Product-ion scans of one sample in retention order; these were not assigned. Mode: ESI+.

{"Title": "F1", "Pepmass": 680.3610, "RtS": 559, "msms": [[638.385, 66], [481.723, 78], [175.103, 85], [133.094, 97], [133.082, 100], [105.069, 62]]}

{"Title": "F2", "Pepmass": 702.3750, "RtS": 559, "msms": [[675.013, 87], [609.200, 65], [564.671, 95], [541.695, 66], [440.120, 82], [420.130, 61], [397.218, 100], [155.106, 60], [89.061, 76], [80.059, 76]]}

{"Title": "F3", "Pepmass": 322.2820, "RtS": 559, "msms": [[282.240, 51], [281.197, 100], [264.186, 63], [137.132, 71], [121.112, 59], [112.076, 55], [109.106, 94], [107.089, 70], [81.072, 55], [71.091, 49]]}

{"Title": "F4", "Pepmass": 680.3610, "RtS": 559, "msms": [[641.394, 44], [641.373, 46], [570.625, 53], [559.191, 55], [424.763, 49], [414.236, 75], [177.123, 100], [155.101, 83], [105.068, 67]]}

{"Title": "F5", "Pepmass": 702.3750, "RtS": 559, "msms": [[357.141, 59], [221.152, 60], [188.111, 100], [133.089, 86], [102.073, 98]]}

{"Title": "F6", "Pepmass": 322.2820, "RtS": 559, "msms": [[149.133, 100], [148.094, 52], [135.118, 57], [123.118, 33], [121.100, 84], [107.083, 52], [100.119, 48], [95.090, 65], [95.083, 57], [93.069, 37]]}

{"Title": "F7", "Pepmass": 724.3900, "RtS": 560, "msms": [[724.400, 100], [619.993, 1], [526.203, 1], [327.209, 1], [243.151, 1], [221.145, 1]]}

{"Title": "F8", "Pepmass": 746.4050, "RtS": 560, "msms": [[746.412, 100], [584.367, 1], [558.861, 1], [509.032, 1], [357.145, 1], [243.128, 1], [207.062, 1], [131.068, 1]]}

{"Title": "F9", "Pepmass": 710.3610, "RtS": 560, "msms": [[710.371, 100], [693.270, 5], [670.299, 7], [600.672, 5], [419.708, 5], [357.158, 12], [336.246, 5], [240.113, 8], [133.086, 6], [89.065, 7]]}

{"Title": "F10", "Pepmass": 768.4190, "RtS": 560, "msms": [[768.427, 100], [687.327, 1], [687.284, 4], [686.293, 5], [685.308, 2], [685.277, 1], [630.782, 1], [471.168, 1], [416.251, 1], [358.154, 1]]}

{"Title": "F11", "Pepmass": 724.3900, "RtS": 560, "msms": [[724.398, 100], [295.168, 1], [133.082, 1]]}

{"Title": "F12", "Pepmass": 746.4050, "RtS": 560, "msms": [[746.413, 100], [707.304, 1], [705.321, 1], [207.070, 1], [124.083, 1], [89.063, 1]]}

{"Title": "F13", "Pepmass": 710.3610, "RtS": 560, "msms": [[710.370, 100], [688.375, 12], [680.365, 10], [669.327, 11], [642.802, 10], [518.503, 13], [510.932, 8], [357.152, 25], [131.076, 10], [89.064, 12]]}

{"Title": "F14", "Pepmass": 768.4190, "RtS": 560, "msms": [[768.424, 100], [687.307, 1], [687.282, 2], [686.317, 1], [686.287, 2], [685.288, 1], [661.162, 1], [408.812, 1], [133.092, 1], [133.083, 1]]}

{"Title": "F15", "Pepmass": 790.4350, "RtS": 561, "msms": [[790.437, 100], [773.522, 1], [747.894, 1], [701.398, 1], [604.336, 1], [355.141, 1], [177.111, 1], [117.063, 1], [111.079, 1], [102.073, 1]]}

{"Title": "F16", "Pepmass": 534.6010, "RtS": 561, "msms": [[473.753, 77], [426.178, 56], [419.208, 64], [412.138, 61], [412.122, 100], [239.077, 79], [226.128, 57], [201.117, 82], [187.034, 72], [183.111, 61]]}

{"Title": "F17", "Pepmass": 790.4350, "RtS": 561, "msms": [[790.439, 100], [117.054, 1]]}

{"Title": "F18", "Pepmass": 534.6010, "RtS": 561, "msms": [[494.259, 77], [494.188, 89], [491.257, 71], [473.777, 70], [415.199, 66], [412.124, 75], [411.092, 100], [383.194, 68], [227.099, 64], [226.123, 64]]}

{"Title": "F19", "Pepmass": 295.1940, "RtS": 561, "msms": [[151.112, 64], [147.116, 34], [123.124, 25], [121.101, 32], [119.083, 28], [107.086, 36], [95.050, 35], [93.069, 26], [91.053, 100], [79.062, 31]]}

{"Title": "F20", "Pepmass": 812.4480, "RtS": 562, "msms": [[812.451, 100], [795.368, 1], [133.085, 1]]}

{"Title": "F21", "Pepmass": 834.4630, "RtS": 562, "msms": [[834.464, 100], [722.403, 1], [133.086, 1], [124.091, 1]]}

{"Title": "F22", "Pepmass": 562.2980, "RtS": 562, "msms": [[562.295, 100], [525.293, 18], [210.120, 18], [166.085, 18], [144.078, 41], [133.084, 15], [105.077, 19], [105.071, 47], [103.060, 17], [89.060, 18]]}

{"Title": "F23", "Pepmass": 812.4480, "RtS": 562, "msms": [[812.451, 100], [177.113, 1], [133.088, 1]]}

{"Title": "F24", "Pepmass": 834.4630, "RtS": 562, "msms": [[834.467, 100], [718.061, 1], [133.087, 1], [89.060, 1]]}

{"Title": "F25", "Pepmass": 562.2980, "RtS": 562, "msms": [[562.305, 100], [487.270, 12], [188.103, 17], [177.114, 30], [145.070, 13], [144.082, 24], [144.074, 34], [133.086, 17], [105.068, 34], [89.060, 22]]}

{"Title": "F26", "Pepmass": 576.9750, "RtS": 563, "msms": [[576.980, 100], [569.319, 15], [525.290, 26], [481.269, 16], [177.112, 25], [144.078, 24], [133.091, 14], [133.083, 13], [105.077, 18], [105.072, 43]]}

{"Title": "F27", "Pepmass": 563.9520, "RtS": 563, "msms": [[550.300, 100], [532.601, 36], [524.300, 33], [524.265, 37], [491.326, 33], [439.249, 36], [333.207, 89], [287.142, 33], [211.173, 94], [133.090, 29]]}

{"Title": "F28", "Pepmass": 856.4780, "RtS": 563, "msms": [[856.476, 100], [658.173, 1], [221.147, 1]]}

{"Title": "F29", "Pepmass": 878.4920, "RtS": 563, "msms": [[878.492, 100], [872.783, 1], [753.388, 1], [639.589, 1], [593.310, 1], [455.336, 1], [133.084, 1]]}

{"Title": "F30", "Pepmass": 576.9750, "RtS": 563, "msms": [[576.976, 100], [569.308, 19], [525.284, 22], [281.158, 19], [188.104, 28], [177.113, 31], [166.090, 36], [144.077, 31], [133.087, 25], [105.070, 74]]}

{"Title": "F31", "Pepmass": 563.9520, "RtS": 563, "msms": [[525.312, 71], [524.267, 60], [505.867, 64], [441.811, 66], [393.220, 100], [361.997, 51], [235.177, 79], [227.135, 67], [175.123, 64], [133.092, 59]]}

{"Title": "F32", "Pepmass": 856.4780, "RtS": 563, "msms": [[856.478, 100], [816.273, 1], [614.355, 1], [523.253, 1], [445.242, 1], [221.133, 1], [199.127, 1], [177.117, 1], [155.097, 1], [133.087, 1]]}

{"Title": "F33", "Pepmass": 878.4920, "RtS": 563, "msms": [[878.493, 100], [678.039, 1], [177.114, 1]]}

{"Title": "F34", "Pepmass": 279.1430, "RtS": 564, "msms": [[223.113, 3], [211.111, 7], [210.103, 73], [209.096, 100], [202.058, 2], [202.047, 4], [201.047, 44], [195.122, 2], [195.082, 5], [182.112, 14]]}

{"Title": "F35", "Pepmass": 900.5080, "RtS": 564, "msms": [[900.504, 100], [891.390, 1], [869.751, 1], [684.771, 1], [557.969, 1], [507.732, 1], [219.127, 1], [199.121, 1], [89.064, 1], [87.048, 1]]}

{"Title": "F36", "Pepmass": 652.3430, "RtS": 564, "msms": [[586.419, 54], [550.291, 37], [492.389, 66], [390.830, 39], [357.159, 56], [350.211, 46], [303.143, 35], [253.135, 58], [206.962, 49], [89.063, 100]]}

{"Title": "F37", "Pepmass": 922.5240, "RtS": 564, "msms": [[922.517, 100], [910.439, 1], [906.099, 1], [879.998, 1], [768.339, 1], [677.628, 1], [640.233, 1], [602.003, 1], [545.661, 1], [452.956, 1]]}

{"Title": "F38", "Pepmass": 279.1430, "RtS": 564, "msms": [[223.114, 1], [211.119, 2], [211.107, 5], [210.104, 70], [209.097, 100], [202.048, 2], [201.047, 27], [195.079, 3], [182.111, 11], [167.089, 1]]}

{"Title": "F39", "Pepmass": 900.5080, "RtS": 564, "msms": [[900.503, 100], [883.294, 1], [804.769, 1], [745.403, 1], [731.772, 1], [505.048, 1], [449.738, 1], [415.256, 1], [276.169, 2], [158.154, 1]]}

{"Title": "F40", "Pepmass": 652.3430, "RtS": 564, "msms": [[635.373, 100], [612.659, 55], [591.085, 60], [568.752, 91], [488.314, 49], [462.801, 66], [287.164, 48], [227.132, 62], [144.079, 89], [139.076, 60]]}

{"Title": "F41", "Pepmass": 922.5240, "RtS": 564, "msms": [[922.518, 100], [913.857, 1], [885.828, 1], [821.686, 3], [766.862, 3], [696.052, 1], [626.219, 2], [520.246, 1], [455.731, 1], [134.086, 1]]}

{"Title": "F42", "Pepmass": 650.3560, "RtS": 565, "msms": [[650.358, 75], [614.348, 46], [569.330, 51], [481.267, 44], [188.103, 44], [177.114, 94], [144.079, 100], [133.100, 47], [131.079, 38], [102.075, 49]]}

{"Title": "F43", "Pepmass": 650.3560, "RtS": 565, "msms": [[650.354, 100], [616.468, 17], [509.266, 13], [481.263, 18], [188.102, 25], [166.086, 12], [144.073, 11], [133.089, 31], [105.069, 15], [87.053, 21]]}

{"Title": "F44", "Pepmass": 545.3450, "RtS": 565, "msms": [[450.242, 65], [436.789, 87], [357.138, 70], [314.145, 92], [238.227, 59], [152.116, 100]]}

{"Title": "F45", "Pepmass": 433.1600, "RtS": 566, "msms": [[352.127, 21], [351.651, 11], [351.129, 100], [286.193, 14], [178.100, 8], [170.996, 8], [142.942, 12], [139.083, 31], [133.106, 8], [100.111, 10]]}

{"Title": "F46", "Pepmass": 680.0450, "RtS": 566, "msms": [[648.334, 55], [603.076, 51], [583.803, 28], [221.144, 27], [189.120, 40], [188.103, 34], [155.107, 29], [144.074, 100], [133.092, 39], [133.085, 92]]}

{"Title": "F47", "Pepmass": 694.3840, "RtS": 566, "msms": [[619.864, 100], [597.338, 23], [465.244, 42], [357.154, 46], [210.119, 50], [188.102, 40], [166.089, 94], [159.118, 23], [133.096, 64], [102.070, 50]]}

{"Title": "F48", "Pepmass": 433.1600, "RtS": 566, "msms": [[393.190, 9], [359.185, 19], [352.127, 24], [351.130, 100], [333.184, 12], [301.222, 9], [292.186, 15], [254.168, 13], [223.176, 10], [149.093, 11]]}

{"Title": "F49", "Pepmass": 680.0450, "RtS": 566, "msms": [[644.194, 54], [642.350, 42], [604.359, 100], [287.160, 41], [219.134, 63], [207.070, 58], [188.105, 45], [144.077, 85], [134.099, 45], [125.099, 53]]}

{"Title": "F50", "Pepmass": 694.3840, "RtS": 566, "msms": [[648.366, 55], [521.272, 53], [359.147, 47], [358.146, 50], [271.154, 57], [232.128, 62], [188.105, 87], [166.088, 98], [144.080, 100], [105.069, 100]]}

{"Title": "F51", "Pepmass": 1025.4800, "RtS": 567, "msms": [[1025.465, 100], [897.612, 1], [875.461, 1], [860.959, 1], [692.334, 1], [692.314, 1], [692.283, 2], [691.304, 14], [357.165, 1], [357.150, 1]]}

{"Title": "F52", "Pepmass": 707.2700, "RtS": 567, "msms": [[707.279, 100], [507.766, 5], [413.135, 5], [374.132, 12], [373.121, 87], [365.140, 5], [357.151, 10], [357.137, 6], [338.280, 6], [140.073, 5]]}

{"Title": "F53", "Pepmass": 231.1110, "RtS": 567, "msms": [[189.041, 67], [155.085, 10], [145.018, 100], [139.057, 24], [135.124, 11], [117.041, 35], [117.032, 13], [100.998, 17], [100.991, 42], [95.028, 12]]}

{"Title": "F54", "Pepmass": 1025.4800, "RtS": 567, "msms": [[1014.037, 7], [992.511, 9], [828.953, 7], [713.200, 7], [692.301, 13], [691.314, 100], [691.284, 31], [635.651, 8], [562.662, 8], [357.151, 18]]}

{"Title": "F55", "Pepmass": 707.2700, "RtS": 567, "msms": [[707.279, 100], [609.393, 7], [437.532, 5], [393.727, 5], [374.131, 14], [374.116, 6], [373.122, 67], [373.105, 17], [227.202, 6], [133.090, 4]]}

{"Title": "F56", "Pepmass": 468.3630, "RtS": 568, "msms": [[331.204, 17], [301.192, 23], [283.180, 25], [239.146, 13], [177.126, 11], [177.104, 12], [133.088, 100], [90.063, 14], [89.064, 35], [89.057, 21]]}

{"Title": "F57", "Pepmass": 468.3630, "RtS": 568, "msms": [[357.181, 26], [283.177, 24], [271.111, 19], [228.111, 15], [177.111, 26], [134.091, 29], [133.090, 34], [133.083, 100], [89.065, 57], [89.059, 41]]}

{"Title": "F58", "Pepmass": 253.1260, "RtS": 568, "msms": [[233.073, 44], [189.044, 100], [161.060, 36], [145.025, 27], [145.014, 67], [139.055, 70], [124.996, 32], [117.039, 44], [100.993, 27], [95.029, 15]]}

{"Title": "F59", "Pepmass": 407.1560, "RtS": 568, "msms": [[407.159, 100], [367.221, 55], [364.225, 50], [256.107, 70], [255.075, 70], [248.038, 70], [243.204, 48], [233.069, 79], [146.105, 46], [144.063, 46]]}

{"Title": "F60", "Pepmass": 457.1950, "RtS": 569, "msms": [[411.356, 2], [376.184, 20], [357.156, 2], [353.171, 4], [335.155, 100], [301.225, 2], [233.161, 3], [155.031, 2], [125.095, 2], [99.045, 1]]}

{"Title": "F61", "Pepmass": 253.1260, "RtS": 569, "msms": [[233.071, 74], [190.049, 9], [189.044, 100], [161.073, 13], [161.067, 38], [145.020, 75], [139.052, 31], [117.039, 23], [100.996, 36], [100.989, 33]]}

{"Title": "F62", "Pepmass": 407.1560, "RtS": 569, "msms": [[389.358, 100], [367.130, 100], [365.159, 49], [325.141, 45], [321.683, 53], [278.109, 47], [261.209, 53], [224.117, 49], [173.136, 47], [121.106, 62]]}

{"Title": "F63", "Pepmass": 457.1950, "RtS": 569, "msms": [[416.226, 3], [376.177, 18], [359.198, 2], [358.156, 4], [353.175, 2], [353.162, 7], [335.155, 100], [257.127, 2], [217.195, 3], [93.081, 2]]}

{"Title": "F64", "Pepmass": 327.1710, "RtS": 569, "msms": [[244.168, 11], [226.165, 8], [193.106, 12], [151.076, 9], [133.094, 8], [133.087, 20], [90.067, 8], [89.061, 100], [87.044, 8], [84.937, 9]]}

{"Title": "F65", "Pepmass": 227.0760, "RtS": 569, "msms": [[212.090, 49], [212.080, 100], [209.094, 33], [199.110, 37], [184.089, 58], [166.075, 37], [165.073, 74], [143.088, 37], [141.076, 36], [141.067, 51]]}

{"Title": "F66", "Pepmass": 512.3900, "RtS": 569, "msms": [[487.315, 28], [327.200, 31], [290.184, 37], [239.150, 26], [177.111, 28], [134.098, 33], [134.093, 34], [133.085, 100], [91.057, 30], [89.061, 34]]}

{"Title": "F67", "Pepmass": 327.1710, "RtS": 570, "msms": [[286.124, 10], [271.155, 11], [204.982, 9], [199.115, 11], [165.117, 7], [134.091, 11], [133.086, 24], [123.029, 8], [89.060, 100], [88.975, 11]]}

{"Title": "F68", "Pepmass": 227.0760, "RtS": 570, "msms": [[213.088, 20], [212.085, 100], [209.099, 25], [199.115, 23], [184.088, 33], [169.072, 16], [166.075, 21], [156.092, 19], [143.086, 26], [141.072, 26]]}

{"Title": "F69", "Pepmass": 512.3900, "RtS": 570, "msms": [[327.200, 21], [271.126, 19], [177.109, 42], [134.092, 48], [134.085, 21], [133.092, 83], [133.084, 100], [89.062, 82], [89.057, 41], [85.110, 29]]}

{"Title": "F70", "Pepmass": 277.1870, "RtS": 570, "msms": [[189.130, 42], [147.123, 71], [135.120, 54], [121.066, 37], [119.085, 45], [116.995, 41], [107.086, 75], [93.071, 100], [91.058, 66], [81.069, 38]]}

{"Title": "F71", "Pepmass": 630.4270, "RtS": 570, "msms": [[630.435, 99], [400.684, 40], [192.139, 37], [191.091, 30], [147.063, 69], [133.087, 71], [119.077, 60], [103.049, 100], [103.041, 72], [89.060, 55]]}

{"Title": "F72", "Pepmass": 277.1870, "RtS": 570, "msms": [[201.048, 54], [147.123, 32], [129.070, 29], [121.099, 29], [119.085, 32], [107.087, 65], [95.086, 46], [93.071, 100], [91.054, 67], [79.055, 50]]}

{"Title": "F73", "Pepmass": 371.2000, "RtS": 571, "msms": [[291.179, 15], [279.201, 15], [192.195, 32], [177.172, 18], [177.119, 15], [135.118, 16], [133.091, 16], [133.084, 40], [90.065, 17], [89.059, 100]]}

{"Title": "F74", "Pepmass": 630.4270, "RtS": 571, "msms": [[622.812, 53], [386.723, 46], [235.118, 33], [175.109, 35], [147.072, 49], [142.170, 50], [141.168, 100], [133.084, 36], [103.045, 41], [103.037, 50]]}

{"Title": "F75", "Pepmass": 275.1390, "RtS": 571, "msms": [[233.071, 97], [205.099, 6], [189.043, 90], [187.036, 8], [183.077, 39], [161.068, 51], [145.018, 100], [139.053, 22], [117.038, 17], [100.993, 15]]}

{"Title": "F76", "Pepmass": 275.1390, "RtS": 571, "msms": [[233.071, 89], [205.092, 16], [189.045, 100], [183.078, 37], [161.070, 8], [161.062, 28], [145.018, 69], [139.051, 18], [100.996, 7], [100.990, 11]]}

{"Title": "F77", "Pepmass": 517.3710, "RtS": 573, "msms": [[499.333, 100], [481.270, 36], [477.201, 84], [471.181, 58], [467.783, 38], [357.148, 67], [340.198, 34], [218.107, 37], [144.082, 46], [105.071, 62]]}

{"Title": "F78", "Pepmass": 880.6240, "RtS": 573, "msms": [[880.617, 100], [864.620, 8], [864.584, 7], [863.601, 14], [863.572, 14], [816.434, 8], [265.171, 7], [221.139, 7], [177.111, 9], [133.091, 12]]}

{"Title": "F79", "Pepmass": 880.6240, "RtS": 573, "msms": [[880.619, 100], [864.620, 6], [863.627, 8], [863.597, 15], [221.141, 9], [177.119, 15], [177.110, 10], [133.096, 10], [133.088, 13], [89.064, 9]]}

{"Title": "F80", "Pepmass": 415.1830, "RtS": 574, "msms": [[381.200, 13], [358.164, 23], [357.138, 15], [327.126, 15], [315.186, 17], [311.306, 17], [177.120, 25], [133.089, 47], [89.062, 100], [89.056, 30]]}

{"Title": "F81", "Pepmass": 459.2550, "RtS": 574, "msms": [[429.259, 12], [381.199, 11], [337.165, 14], [336.170, 8], [261.962, 8], [234.990, 7], [161.050, 9], [134.086, 14], [133.086, 100], [89.061, 90]]}

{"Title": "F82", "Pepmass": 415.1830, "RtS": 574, "msms": [[300.273, 30], [225.070, 40], [195.081, 23], [133.090, 66], [131.067, 29], [114.093, 24], [111.124, 21], [89.065, 100], [89.059, 61], [87.049, 32]]}

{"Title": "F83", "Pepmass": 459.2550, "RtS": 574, "msms": [[419.242, 7], [348.166, 8], [249.036, 19], [234.163, 7], [207.179, 7], [195.118, 8], [177.124, 8], [177.112, 8], [133.085, 79], [89.060, 100]]}

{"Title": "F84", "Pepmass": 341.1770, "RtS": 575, "msms": [[319.193, 18], [277.100, 46], [271.129, 26], [249.116, 21], [235.150, 25], [233.071, 100], [207.118, 27], [189.043, 44], [161.066, 26], [145.019, 19]]}

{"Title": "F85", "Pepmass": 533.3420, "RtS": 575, "msms": [[525.322, 46], [450.836, 46], [418.170, 51], [383.241, 48], [361.212, 100], [333.212, 69], [256.920, 52], [240.136, 43], [157.127, 46], [135.109, 49]]}

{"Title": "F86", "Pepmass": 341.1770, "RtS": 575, "msms": [[277.098, 50], [271.131, 34], [259.088, 20], [249.121, 59], [235.149, 50], [233.071, 100], [207.118, 48], [205.092, 20], [189.046, 57], [183.079, 21]]}

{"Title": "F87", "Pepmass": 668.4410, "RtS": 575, "msms": [[668.453, 100], [667.452, 11]]}

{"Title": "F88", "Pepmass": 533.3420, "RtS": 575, "msms": [[474.378, 56], [452.224, 48], [417.265, 53], [393.225, 81], [377.063, 59], [310.248, 53], [293.148, 47], [257.203, 100], [133.088, 96], [110.075, 59]]}

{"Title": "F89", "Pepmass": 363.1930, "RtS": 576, "msms": [[341.711, 27], [341.211, 76], [293.144, 48], [277.096, 63], [271.135, 31], [233.071, 100], [227.105, 22], [189.049, 47], [189.040, 44], [145.016, 30]]}

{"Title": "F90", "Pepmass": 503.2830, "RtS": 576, "msms": [[503.286, 16], [422.154, 21], [177.118, 19], [177.109, 21], [134.100, 19], [133.091, 84], [133.083, 73], [90.065, 17], [89.066, 30], [89.060, 100]]}

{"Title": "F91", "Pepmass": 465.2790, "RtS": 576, "msms": [[463.256, 39], [437.224, 32], [383.155, 37], [375.218, 42], [375.198, 37], [177.118, 36], [177.108, 49], [144.079, 55], [133.090, 44], [89.062, 100]]}

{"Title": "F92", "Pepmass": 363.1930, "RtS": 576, "msms": [[341.209, 41], [321.124, 24], [293.142, 43], [277.096, 37], [271.131, 27], [233.072, 100], [227.106, 17], [205.090, 16], [189.046, 40], [145.017, 18]]}

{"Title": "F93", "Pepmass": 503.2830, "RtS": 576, "msms": [[476.304, 9], [454.293, 9], [454.198, 7], [422.155, 8], [422.131, 12], [377.273, 10], [134.090, 9], [133.088, 70], [131.081, 8], [89.061, 100]]}

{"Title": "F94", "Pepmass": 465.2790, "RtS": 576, "msms": [[417.250, 28], [405.250, 19], [383.161, 23], [376.328, 84], [376.312, 100], [310.145, 27], [257.148, 19], [133.085, 56], [89.062, 27], [85.101, 23]]}

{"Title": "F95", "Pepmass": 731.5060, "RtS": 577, "msms": [[273.245, 5], [265.169, 5], [221.139, 11], [177.112, 38], [175.096, 8], [141.165, 16], [133.086, 100], [117.091, 10], [99.118, 5], [89.060, 52]]}

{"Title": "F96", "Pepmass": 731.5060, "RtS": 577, "msms": [[273.245, 4], [265.167, 4], [221.140, 8], [177.113, 37], [175.099, 5], [141.164, 9], [133.086, 100], [117.092, 7], [89.060, 49], [87.044, 5]]}

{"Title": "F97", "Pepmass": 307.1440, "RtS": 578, "msms": [[292.157, 34], [285.162, 32], [226.124, 27], [207.080, 38], [187.155, 44], [114.022, 32], [95.093, 25], [89.059, 100], [81.072, 32], [69.042, 52]]}

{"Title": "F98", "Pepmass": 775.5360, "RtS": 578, "msms": [[273.246, 6], [221.139, 15], [177.113, 34], [141.165, 14], [133.087, 100], [131.071, 6], [117.091, 9], [89.060, 36], [87.046, 6], [85.102, 6]]}

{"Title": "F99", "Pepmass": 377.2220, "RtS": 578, "msms": [[375.196, 35], [305.149, 45], [217.097, 40], [199.088, 30], [173.067, 91], [144.072, 32], [129.046, 30], [122.060, 43], [89.063, 100], [89.059, 37]]}

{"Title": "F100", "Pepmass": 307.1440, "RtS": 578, "msms": [[258.123, 59], [234.146, 82], [229.162, 84], [189.171, 67], [179.084, 100], [158.108, 57], [133.085, 82], [119.085, 65], [89.065, 94], [89.060, 90]]}

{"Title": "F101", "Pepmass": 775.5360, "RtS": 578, "msms": [[273.245, 7], [265.167, 8], [221.137, 13], [177.113, 45], [141.165, 16], [133.086, 100], [131.072, 8], [117.092, 7], [89.060, 47], [85.103, 6]]}

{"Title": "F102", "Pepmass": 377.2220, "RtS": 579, "msms": [[349.180, 32], [337.184, 15], [331.178, 17], [245.136, 25], [217.088, 27], [177.115, 18], [173.066, 24], [154.082, 17], [89.067, 20], [89.060, 100]]}

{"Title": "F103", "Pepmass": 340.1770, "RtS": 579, "msms": [[281.155, 26], [263.144, 35], [253.161, 53], [235.151, 71], [207.119, 100], [193.109, 38], [193.099, 39], [129.069, 27], [89.061, 54], [73.030, 40]]}

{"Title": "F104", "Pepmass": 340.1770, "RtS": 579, "msms": [[253.165, 43], [249.129, 39], [235.149, 89], [221.138, 38], [207.117, 100], [193.114, 33], [193.102, 67], [169.102, 36], [89.061, 84], [73.029, 38]]}

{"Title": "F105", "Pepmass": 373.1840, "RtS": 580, "msms": [[281.160, 25], [263.118, 13], [239.149, 19], [235.154, 16], [177.110, 21], [143.087, 10], [134.096, 10], [133.087, 64], [129.073, 12], [89.059, 100]]}

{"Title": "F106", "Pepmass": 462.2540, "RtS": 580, "msms": [[277.097, 5], [177.119, 6], [177.112, 13], [134.093, 5], [133.085, 100], [124.081, 25], [102.067, 34], [89.060, 88], [87.044, 8], [85.104, 5]]}

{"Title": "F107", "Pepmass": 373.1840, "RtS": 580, "msms": [[333.177, 15], [267.140, 29], [253.155, 27], [249.128, 29], [221.138, 33], [207.119, 16], [177.114, 24], [144.072, 31], [133.091, 65], [89.061, 100]]}

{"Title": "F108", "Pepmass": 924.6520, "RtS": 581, "msms": [[924.646, 100], [908.624, 8], [907.619, 16], [767.465, 1], [273.242, 2], [265.166, 2], [221.140, 3], [177.113, 5], [133.086, 7], [89.060, 3]]}

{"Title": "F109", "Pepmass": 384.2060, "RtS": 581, "msms": [[384.210, 69], [328.153, 18], [328.140, 14], [327.144, 13], [133.087, 27], [102.062, 15], [89.060, 100], [80.054, 42], [73.031, 42], [58.046, 18]]}

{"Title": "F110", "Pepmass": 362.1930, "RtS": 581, "msms": [[269.309, 18], [133.086, 22], [124.084, 15], [102.067, 31], [91.055, 12], [89.061, 100], [87.045, 14], [80.056, 38], [73.028, 64], [58.042, 21]]}

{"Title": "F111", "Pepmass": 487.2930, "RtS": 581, "msms": [[419.227, 11], [375.200, 18], [365.165, 10], [365.145, 62], [177.115, 38], [166.090, 11], [144.076, 36], [133.087, 100], [89.061, 80], [85.101, 11]]}

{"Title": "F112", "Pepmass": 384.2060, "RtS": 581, "msms": [[384.208, 100], [328.147, 53], [327.144, 12], [282.140, 16], [133.089, 44], [124.079, 18], [102.068, 34], [89.060, 60], [80.053, 24], [73.028, 36]]}

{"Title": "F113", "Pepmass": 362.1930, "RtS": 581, "msms": [[246.153, 7], [133.089, 31], [111.020, 7], [102.069, 12], [102.064, 8], [89.062, 100], [87.047, 16], [80.058, 26], [73.031, 37], [58.045, 25]]}

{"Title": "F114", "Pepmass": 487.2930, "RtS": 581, "msms": [[481.264, 11], [375.202, 16], [365.147, 68], [333.189, 13], [221.137, 14], [177.114, 37], [166.089, 15], [144.076, 43], [133.087, 100], [89.060, 92]]}

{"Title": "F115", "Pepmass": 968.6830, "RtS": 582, "msms": [[968.672, 100], [952.649, 7], [951.647, 12], [353.219, 1], [273.244, 1], [265.167, 1], [221.140, 2], [177.113, 3], [133.086, 5], [89.061, 2]]}

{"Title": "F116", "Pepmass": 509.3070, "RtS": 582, "msms": [[419.234, 10], [375.201, 30], [289.162, 17], [221.140, 22], [177.111, 38], [166.087, 29], [144.077, 61], [133.087, 100], [117.090, 12], [89.060, 94]]}

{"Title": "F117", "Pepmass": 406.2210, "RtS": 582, "msms": [[133.090, 16], [133.084, 38], [124.084, 7], [102.071, 33], [102.065, 13], [90.062, 6], [89.061, 100], [80.053, 25], [73.034, 8], [73.027, 21]]}

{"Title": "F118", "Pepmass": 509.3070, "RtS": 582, "msms": [[375.194, 10], [221.139, 14], [188.102, 13], [177.114, 50], [166.086, 10], [144.080, 46], [144.072, 19], [133.087, 100], [89.060, 89], [85.103, 9]]}

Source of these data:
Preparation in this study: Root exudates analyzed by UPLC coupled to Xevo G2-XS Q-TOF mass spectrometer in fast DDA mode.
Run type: pooled QC
Dataset: CoverCrop RootExudates LCMS/MS DDA
Keywords: cover crops
